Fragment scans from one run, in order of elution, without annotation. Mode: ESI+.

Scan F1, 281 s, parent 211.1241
70.0268|70 / 86.0609|29 / 92.9852|19 / 98.0269|45 / 114.0604|44 / 138.1002|53 / 153.0385|21 / 154.0477|100 / 183.1247|37 / 211.1244|76

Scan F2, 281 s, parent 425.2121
130.9730|33 / 148.9856|25 / 167.0363|11 / 185.0480|41 / 212.0617|19 / 213.0457|31 / 266.1139|54 / 267.1172|17 / 280.1297|100 / 281.1337|31

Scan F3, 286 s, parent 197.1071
70.0265|61 / 91.0198|38 / 98.0262|49 / 105.0006|100 / 119.0187|58 / 124.0825|53 / 153.0387|21 / 154.0482|96 / 169.1105|32 / 197.1069|38

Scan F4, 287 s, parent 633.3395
183.1255|10 / 185.0487|3 / 211.1227|9 / 213.0449|4 / 229.1374|5 / 280.1311|100 / 281.1333|21 / 308.1262|64 / 309.1301|19 / 326.1959|6

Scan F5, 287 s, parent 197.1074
70.0259|38 / 72.0427|19 / 98.0262|62 / 100.0423|22 / 105.0016|26 / 124.0821|50 / 141.1110|19 / 154.0477|100 / 169.1098|27 / 197.1064|38

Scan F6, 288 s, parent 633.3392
183.1266|10 / 185.0497|5 / 211.1252|10 / 213.0448|6 / 229.1361|6 / 280.1301|100 / 281.1345|22 / 308.1265|60 / 309.1311|19 / 326.1985|6

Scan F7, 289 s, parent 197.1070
70.0266|40 / 72.0428|20 / 98.0264|68 / 111.9947|12 / 124.0826|39 / 141.1128|8 / 153.0403|21 / 154.0475|100 / 169.1096|37 / 197.1076|35

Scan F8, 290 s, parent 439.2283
167.0357|9 / 185.0491|21 / 195.0337|5 / 212.0612|11 / 213.0455|16 / 262.1195|6 / 280.1298|100 / 281.1324|28 / 308.1278|5 / 437.1881|13

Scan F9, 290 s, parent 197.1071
70.0261|31 / 72.0423|16 / 98.0265|58 / 112.9615|9 / 119.0203|8 / 124.0827|50 / 141.1105|18 / 154.0478|100 / 169.1097|35 / 197.1074|41

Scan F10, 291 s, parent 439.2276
167.0351|9 / 185.0496|23 / 195.0330|6 / 212.0610|12 / 213.0467|23 / 262.1180|6 / 280.1300|100 / 281.1335|33 / 308.1230|7 / 437.1862|32

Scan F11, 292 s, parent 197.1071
70.0263|68 / 72.0425|22 / 98.0264|39 / 124.0813|30 / 141.1102|11 / 153.0393|28 / 154.0470|100 / 169.1086|20 / 180.0772|7 / 197.1084|34

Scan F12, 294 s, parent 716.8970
86.0608|36 / 129.0735|21 / 176.0145|65 / 201.1020|30 / 229.0981|28 / 231.0603|30 / 247.0568|100 / 258.0940|21 / 415.1190|21 / 433.1310|26

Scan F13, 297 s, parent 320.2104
103.0225|7 / 105.0361|4 / 120.0505|100 / 121.0533|18 / 130.9726|11 / 131.0193|6 / 148.9852|13 / 149.0356|5 / 166.0624|19 / 246.9620|5

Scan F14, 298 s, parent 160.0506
92.9840|16 / 115.0228|19 / 117.0267|27 / 130.0359|100 / 131.0431|10 / 132.0513|22 / 133.0567|7 / 143.0461|29 / 144.0502|8 / 160.0490|25

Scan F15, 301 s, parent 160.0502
92.9855|8 / 111.9963|10 / 115.0219|16 / 117.0262|14 / 130.0358|100 / 131.0430|17 / 132.0518|32 / 142.0368|7 / 143.0459|42 / 160.0525|36

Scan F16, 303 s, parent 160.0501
83.9781|7 / 92.9859|18 / 115.0233|12 / 117.0263|11 / 120.0228|5 / 130.0361|100 / 131.0403|18 / 132.0521|16 / 143.0453|28 / 160.0504|25

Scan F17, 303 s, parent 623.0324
331.9430|13 / 393.9634|24 / 413.9697|16 / 415.9654|15 / 455.9827|19 / 475.9897|22 / 477.9854|39 / 540.0039|100 / 558.0145|31 / 623.0317|81

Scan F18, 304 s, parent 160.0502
83.9785|9 / 92.9860|23 / 115.0249|14 / 117.0274|12 / 120.0272|8 / 130.0362|100 / 131.0415|16 / 132.0507|26 / 143.0454|27 / 160.0519|34

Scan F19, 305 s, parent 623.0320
331.9436|12 / 393.9629|22 / 413.9698|14 / 415.9655|13 / 455.9823|20 / 475.9898|22 / 477.9849|37 / 540.0038|100 / 558.0146|31 / 623.0315|76

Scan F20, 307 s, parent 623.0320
331.9424|13 / 393.9630|25 / 413.9700|15 / 415.9657|16 / 455.9821|21 / 475.9882|26 / 477.9847|41 / 540.0043|100 / 558.0154|33 / 623.0314|84

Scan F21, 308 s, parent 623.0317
331.9427|15 / 393.9633|27 / 413.9708|16 / 415.9657|16 / 455.9819|20 / 475.9889|24 / 477.9850|40 / 540.0034|100 / 558.0142|35 / 623.0317|86

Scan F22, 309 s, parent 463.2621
105.0374|3 / 110.0369|4 / 130.9748|3 / 405.2564|8 / 463.2618|100

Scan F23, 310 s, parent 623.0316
331.9422|14 / 393.9624|25 / 413.9704|15 / 415.9648|14 / 455.9820|17 / 475.9898|23 / 477.9845|41 / 540.0038|100 / 558.0156|33 / 623.0312|79

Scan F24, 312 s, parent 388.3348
88.0400|4 / 114.0594|10 / 115.0061|3 / 130.9722|5 / 132.0732|88 / 133.0762|7 / 150.0866|11 / 283.2482|100 / 284.2523|26 / 388.3338|20

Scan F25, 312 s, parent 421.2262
112.9600|36 / 130.9721|85 / 146.9550|36 / 148.9861|78 / 221.0361|28 / 321.1313|74 / 322.1371|15 / 419.1741|50 / 419.2343|41 / 421.2273|100

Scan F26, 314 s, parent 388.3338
70.0282|7 / 88.0392|6 / 130.9726|7 / 132.0726|81 / 133.0761|11 / 148.9869|6 / 283.2498|100 / 284.2514|17 / 386.1769|6 / 388.3354|8

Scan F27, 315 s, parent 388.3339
88.0416|6 / 114.0606|7 / 132.0733|66 / 133.0749|6 / 148.9851|4 / 207.0110|4 / 283.2480|100 / 284.2537|18 / 285.2558|6 / 388.3339|17

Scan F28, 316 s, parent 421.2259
112.9616|12 / 130.9724|100 / 148.9870|46 / 166.9990|27 / 211.1227|20 / 331.9393|18 / 362.2589|36 / 363.2575|16 / 393.9599|12 / 421.2266|18

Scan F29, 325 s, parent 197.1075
70.0267|47 / 72.0426|18 / 98.0263|63 / 124.0825|51 / 137.0413|10 / 141.1137|10 / 153.0400|11 / 154.0472|100 / 169.1101|21 / 197.1079|27

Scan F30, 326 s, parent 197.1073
70.0259|53 / 72.0420|20 / 98.0266|34 / 124.0824|50 / 141.1101|14 / 153.0417|7 / 154.0476|100 / 169.1112|30 / 180.0777|6 / 197.1057|28

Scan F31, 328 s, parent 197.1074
70.0261|41 / 72.0426|12 / 98.0259|52 / 111.9962|8 / 124.0829|36 / 141.1112|18 / 153.0400|9 / 154.0475|100 / 169.1098|19 / 197.1060|33

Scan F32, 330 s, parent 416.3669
85.0624|3 / 223.0320|2 / 283.2495|18 / 284.2519|5 / 297.2654|100 / 298.2691|24 / 299.2714|4 / 416.3646|7

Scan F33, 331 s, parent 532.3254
70.0272|4 / 102.0587|10 / 127.0570|5 / 155.0526|6 / 229.1364|12 / 311.2820|100 / 312.2857|18 / 408.3356|9 / 529.3501|7 / 532.3262|18

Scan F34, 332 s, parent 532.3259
102.0567|7 / 127.0589|11 / 155.0550|9 / 229.1347|16 / 311.2809|100 / 312.2862|18 / 313.2886|6 / 408.3456|8 / 529.3494|7 / 532.3196|17

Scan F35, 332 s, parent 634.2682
204.0104|18 / 244.1086|5 / 311.2820|100 / 312.2860|17 / 341.1724|6 / 368.3395|15 / 369.3496|6 / 510.2773|34 / 511.2842|6 / 634.2681|16

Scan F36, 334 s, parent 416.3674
95.0538|3 / 119.0548|8 / 129.0717|5 / 155.0553|3 / 283.2502|88 / 284.2522|15 / 297.2664|100 / 298.2664|35 / 299.2752|6 / 416.3628|13

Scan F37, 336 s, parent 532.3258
102.0576|6 / 103.0626|5 / 127.0588|9 / 229.1356|19 / 311.2819|100 / 312.2880|17 / 313.2843|7 / 408.3368|8 / 437.1873|5 / 532.3239|21

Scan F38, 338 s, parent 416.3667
88.0403|4 / 114.0597|9 / 132.0734|84 / 133.0781|6 / 150.0852|8 / 283.2497|9 / 297.2654|3 / 311.2822|100 / 312.2863|29 / 416.3659|18

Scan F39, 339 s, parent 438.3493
70.0260|3 / 88.0411|3 / 114.0593|4 / 132.0726|84 / 133.0762|11 / 283.2496|4 / 309.2661|2 / 340.3097|3 / 398.2401|4 / 438.3498|100

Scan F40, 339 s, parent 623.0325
331.9436|13 / 393.9635|23 / 413.9710|15 / 415.9665|15 / 455.9829|20 / 475.9890|23 / 477.9852|40 / 540.0036|100 / 558.0152|34 / 623.0317|73

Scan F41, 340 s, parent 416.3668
70.0268|4 / 88.0400|4 / 114.0606|10 / 132.0734|66 / 133.0763|7 / 150.0866|7 / 283.2552|2 / 311.2821|100 / 312.2859|26 / 416.3668|17

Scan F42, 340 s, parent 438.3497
116.0398|7 / 132.0734|100 / 133.0780|7 / 179.0850|5 / 229.1331|5 / 340.3134|4 / 395.1559|11 / 398.2411|15 / 435.3473|5 / 438.3487|96

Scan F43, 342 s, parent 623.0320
331.9436|10 / 393.9623|24 / 413.9693|15 / 415.9669|12 / 455.9825|20 / 475.9893|21 / 477.9846|38 / 540.0035|100 / 558.0147|31 / 623.0302|73

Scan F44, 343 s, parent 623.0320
331.9427|12 / 393.9623|20 / 413.9713|14 / 415.9653|13 / 455.9821|20 / 475.9892|21 / 477.9846|39 / 540.0036|100 / 558.0148|30 / 623.0323|85

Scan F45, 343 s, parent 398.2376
297.2644|4 / 398.2373|100

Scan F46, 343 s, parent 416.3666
88.0420|3 / 114.0596|8 / 119.0541|3 / 132.0735|72 / 133.0775|4 / 150.0867|6 / 251.0304|3 / 311.2826|100 / 312.2852|28 / 416.3682|23

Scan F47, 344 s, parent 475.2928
229.1353|7 / 251.0298|85 / 252.0346|17 / 307.0965|100 / 308.1031|18 / 311.2865|10 / 363.1617|51 / 364.1633|18 / 394.3283|5 / 419.2321|4

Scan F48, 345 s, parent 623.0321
331.9437|10 / 393.9629|20 / 413.9703|13 / 415.9655|17 / 455.9811|19 / 475.9888|24 / 477.9846|38 / 540.0034|100 / 558.0145|31 / 623.0315|91

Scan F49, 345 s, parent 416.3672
88.0412|4 / 114.0608|10 / 119.0568|5 / 132.0728|85 / 133.0766|10 / 150.0850|5 / 311.2828|100 / 312.2822|21 / 313.2852|5 / 416.3650|26

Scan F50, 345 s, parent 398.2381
283.2485|6 / 398.2374|100

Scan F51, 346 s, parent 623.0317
331.9426|12 / 393.9620|22 / 413.9698|12 / 415.9650|13 / 455.9818|18 / 475.9882|25 / 477.9844|40 / 540.0036|100 / 558.0152|32 / 623.0319|84

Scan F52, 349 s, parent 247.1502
98.0269|16 / 103.0197|12 / 107.0284|7 / 120.0503|21 / 124.0566|100 / 125.0606|7 / 148.0589|26 / 154.0495|32 / 165.0908|6 / 172.0915|6

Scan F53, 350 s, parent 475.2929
229.1319|5 / 251.0299|87 / 252.0338|20 / 307.0976|100 / 308.0994|12 / 363.1625|65 / 364.1640|17 / 419.2265|4

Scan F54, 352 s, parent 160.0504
103.0207|9 / 104.0231|5 / 115.0248|20 / 117.0286|13 / 130.0368|100 / 131.0411|17 / 132.0508|19 / 143.0452|26 / 160.0507|35

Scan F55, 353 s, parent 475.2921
70.0265|5 / 229.1387|14 / 251.0312|100 / 252.0337|11 / 307.0968|85 / 308.1013|16 / 311.2811|6 / 363.1634|69 / 364.1638|20 / 473.3455|5

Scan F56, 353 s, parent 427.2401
95.0535|3 / 167.0810|4 / 209.0568|3 / 215.1252|4 / 301.1254|3 / 311.2827|100 / 312.2845|26 / 315.1072|6 / 316.1127|3 / 427.2363|12

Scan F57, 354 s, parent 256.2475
88.0408|14 / 102.0585|4 / 116.0769|4 / 130.9721|6 / 183.0329|6 / 195.0915|5 / 229.0401|6 / 256.2469|100

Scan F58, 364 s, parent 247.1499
70.0260|5 / 98.0250|11 / 107.0296|9 / 120.0490|25 / 124.0571|100 / 125.0615|16 / 148.0594|19 / 153.0394|6 / 154.0468|32 / 165.0888|8

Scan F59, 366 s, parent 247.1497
70.0258|8 / 98.0252|9 / 103.0197|6 / 107.0288|9 / 120.0501|33 / 124.0574|100 / 126.0502|5 / 148.0589|30 / 154.0485|24 / 165.0877|9

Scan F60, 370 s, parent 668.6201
229.1358|7 / 283.2495|100 / 284.2517|22 / 309.2668|9 / 311.2821|74 / 312.2856|22 / 440.2438|5 / 495.4374|7 / 666.6074|6 / 668.6210|24

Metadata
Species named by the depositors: Skin microbe isolates
Acquired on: impact HD
Extract: SPE HLB, 100% MeOH elution
Material: culture extract of skin isolate
Setting: human skin isolate
Medium: TSB
Data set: Human Skin Microbiome Isolates
Keywords: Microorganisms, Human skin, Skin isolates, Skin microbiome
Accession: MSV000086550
